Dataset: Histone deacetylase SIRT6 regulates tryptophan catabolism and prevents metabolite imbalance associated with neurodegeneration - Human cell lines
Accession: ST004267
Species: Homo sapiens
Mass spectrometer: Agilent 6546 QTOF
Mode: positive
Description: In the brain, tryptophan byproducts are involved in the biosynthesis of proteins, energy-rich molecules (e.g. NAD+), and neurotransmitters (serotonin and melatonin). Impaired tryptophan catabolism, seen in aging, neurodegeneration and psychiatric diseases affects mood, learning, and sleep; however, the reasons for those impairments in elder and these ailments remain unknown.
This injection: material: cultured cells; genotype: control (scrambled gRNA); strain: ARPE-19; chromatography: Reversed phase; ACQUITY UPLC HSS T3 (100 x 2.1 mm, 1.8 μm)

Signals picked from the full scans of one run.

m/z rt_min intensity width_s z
332.094 1.87 4.0e4 8 -
189.987 1.87 3.8e4 6 -
465.803 1.87 3.6e4 9 -
804.912 1.87 3.0e4 6 -
351.883 1.87 2.9e4 8 -
305.904 1.87 2.8e4 6 -
409.841 1.87 2.8e4 8 -
681.008 1.87 2.8e4 6 -
345.983 1.87 2.6e4 5 -
84.044 1.87 2.5e4 8 -
467.800 1.87 2.4e4 9 -
249.943 1.87 1.8e4 6 -
403.941 1.87 1.7e4 5 -
826.893 1.87 1.6e4 8 -
561.028 1.89 1.3e5 5 -
360.032 1.89 1.2e5 5 -
247.016 1.89 1.2e5 5 -
517.064 1.89 1.2e5 5 1
495.082 1.89 1.1e5 5 -
753.055 1.89 1.0e5 5 -
184.058 1.89 8.7e4 6 -
382.014 1.89 8.5e4 6 -
194.958 1.89 8.0e4 8 -
113.021 1.89 7.8e4 9 -
467.962 1.89 7.6e4 6 -
445.980 1.89 7.3e4 6 -
797.019 1.89 6.6e4 5 -
775.037 1.89 6.4e4 5 -
618.987 1.89 6.1e4 5 -
403.996 1.89 6.1e4 5 -
310.875 1.89 5.5e4 10 -
304.974 1.89 5.3e4 5 -
525.921 1.89 5.2e4 6 -
916.998 1.89 4.9e4 5 -
895.016 1.89 4.7e4 5 -
938.980 1.89 4.2e4 5 -
676.945 1.89 3.7e4 5 -
150.977 1.89 3.2e4 6 -
527.918 1.89 3.2e4 6 -
960.962 1.89 3.1e4 5 -
425.978 1.89 3.0e4 6 -
583.879 1.89 2.8e4 8 -
447.977 1.89 2.8e4 5 -
208.935 1.89 2.7e4 6 -
503.939 1.89 2.7e4 6 -
585.877 1.89 2.7e4 8 -
678.942 1.89 2.5e4 5 -
431.990 1.89 2.5e4 10 -
469.959 1.89 2.4e4 6 -
505.936 1.89 2.2e4 5 -
390.130 1.89 2.2e4 5 -
401.944 1.89 2.1e4 5 -
736.901 1.89 1.9e4 5 -
982.944 1.89 1.7e4 8 -
643.835 1.89 1.6e4 8 -
250.920 1.92 1.1e5 10 -
508.002 1.92 9.0e4 10 1
252.917 1.92 6.9e4 9 -
308.878 1.92 6.0e4 10 -
758.057 1.92 2.2e4 5 -
312.872 1.92 2.1e4 9 -
234.034 1.94 9.6e4 5 -
393.025 1.94 7.8e4 5 -
228.026 1.94 6.8e4 5 -
343.053 1.94 6.8e4 5 -
429.002 1.94 4.7e4 5 -
508.942 1.94 3.5e4 6 -
368.834 1.94 3.3e4 14 -
450.983 1.94 3.2e4 6 -
510.939 1.94 2.3e4 9 -
387.017 1.94 2.2e4 8 -
568.898 1.94 1.9e4 8 -
255.097 1.96 1.3e5 8 1
228.098 1.96 3.1e4 5 -
744.081 1.96 2.6e4 5 -
426.792 1.96 2.4e4 14 -
366.836 1.96 2.4e4 14 -
444.031 1.96 1.6e4 8 -
766.063 1.98 6.3e4 6 1
788.045 1.98 6.2e4 6 1
810.027 1.98 5.3e4 6 1
867.985 1.98 3.7e4 6 -
487.994 1.98 2.9e4 8 -
466.013 1.98 2.5e4 14 -
255.145 1.98 2.1e4 6 -
925.943 1.98 2.0e4 5 -
509.976 1.98 1.8e4 8 -
567.937 1.98 1.6e4 16 -
242.641 2.00 8.3e4 6 2
206.152 2.00 3.3e4 9 -
218.987 2.00 2.7e4 6 -
201.159 2.00 2.5e4 5 -
197.005 2.00 2.0e4 6 -
147.076 2.02 1.2e5 29 -
312.782 2.02 1.0e5 11 -
242.063 2.02 8.6e4 6 -
490.651 2.02 7.1e4 10 -
283.069 2.02 6.7e4 19 1
148.004 2.02 5.5e4 25 -
129.102 2.02 4.8e4 5 -
606.568 2.02 4.5e4 9 -
279.229 2.02 4.1e4 18 1
608.565 2.02 3.8e4 9 -
318.773 2.02 3.7e4 10 -
546.613 2.02 3.6e4 9 -
169.986 2.02 3.5e4 18 -
784.438 2.02 3.2e4 9 -
270.797 2.02 3.2e4 10 -
146.165 2.02 3.0e4 23 -
604.571 2.02 3.0e4 9 -
390.708 2.02 2.8e4 10 -
666.524 2.02 2.5e4 9 -
664.527 2.02 2.4e4 10 -
610.562 2.02 2.1e4 9 -
504.628 2.02 2.0e4 9 -
506.625 2.02 2.0e4 10 -
229.118 2.02 1.8e4 5 -
436.687 2.02 1.7e4 9 -
796.418 2.02 1.7e4 9 -
724.483 2.02 1.6e4 8 -
552.604 2.02 1.6e4 9 -
258.817 2.04 1.3e5 11 -
170.117 2.04 1.2e5 6 -
372.737 2.04 1.1e5 11 -
316.776 2.04 1.0e5 11 -
430.696 2.04 9.8e4 10 -
374.734 2.04 9.6e4 11 -
432.693 2.04 9.5e4 10 -
200.859 2.04 8.1e4 13 -
370.740 2.04 6.7e4 10 -
488.654 2.04 6.2e4 9 -
142.900 2.04 5.0e4 13 -
272.794 2.04 4.9e4 11 -
434.690 2.04 4.9e4 10 -
175.119 2.04 4.9e4 48 -
264.013 2.04 4.6e4 11 -
428.699 2.04 4.5e4 9 -
548.610 2.04 4.5e4 10 -
376.731 2.04 4.4e4 10 -
492.648 2.04 4.4e4 9 -
782.441 2.04 3.9e4 9 -
214.836 2.04 3.7e4 11 -
550.607 2.04 3.6e4 9 -
388.711 2.04 3.6e4 10 -
330.752 2.04 3.5e4 10 -
780.444 2.04 3.2e4 10 -
260.814 2.04 3.0e4 10 -
446.670 2.04 2.9e4 10 -
448.667 2.04 2.6e4 10 -
486.657 2.04 2.5e4 9 -
285.995 2.04 2.5e4 11 -
271.964 2.04 2.4e4 10 -
274.791 2.04 2.4e4 10 -
249.983 2.04 2.3e4 11 -
154.880 2.04 2.1e4 13 -
191.040 2.04 2.1e4 10 -
798.415 2.04 1.8e4 10 -
494.645 2.04 1.7e4 9 -
640.854 2.04 1.7e4 9 -
668.521 2.04 1.7e4 9 -
227.944 2.04 1.7e4 10 -
662.530 2.04 1.6e4 9 -
96.922 2.06 1.3e5 11 -
275.026 2.06 1.1e5 5 -
206.893 2.06 7.6e4 9 -
98.919 2.06 6.0e4 11 -
211.144 2.06 5.6e4 5 -
347.024 2.06 5.3e4 6 -
208.891 2.06 5.0e4 9 -
332.985 2.06 4.8e4 5 -
192.024 2.06 4.5e4 13 -
169.058 2.06 4.5e4 24 -
369.006 2.06 4.1e4 6 -
397.131 2.06 4.0e4 5 -
390.943 2.06 3.9e4 5 -
277.023 2.06 3.8e4 5 -
212.839 2.06 3.5e4 11 -
392.940 2.06 3.3e4 5 -
334.982 2.06 3.1e4 5 -
164.920 2.06 2.5e4 14 -
142.938 2.06 2.4e4 15 -
332.750 2.06 2.3e4 10 -
328.756 2.06 2.0e4 10 -
266.849 2.06 2.0e4 6 -
786.435 2.06 1.9e4 9 -
426.965 2.06 1.9e4 5 -
264.852 2.06 1.9e4 6 -
324.808 2.06 1.8e4 6 -
112.895 2.06 1.8e4 10 -
318.969 2.06 1.8e4 10 -
778.447 2.06 1.7e4 9 -
564.584 2.06 1.6e4 10 -
800.411 2.06 1.6e4 9 -
189.073 2.08 3.8e4 5 -
148.935 2.08 2.8e4 10 -
122.081 2.08 2.7e4 13 -
620.934 2.08 1.6e4 6 -
392.033 2.10 1.1e5 4 -
164.070 2.10 1.1e5 5 -
196.073 2.10 8.0e4 5 -
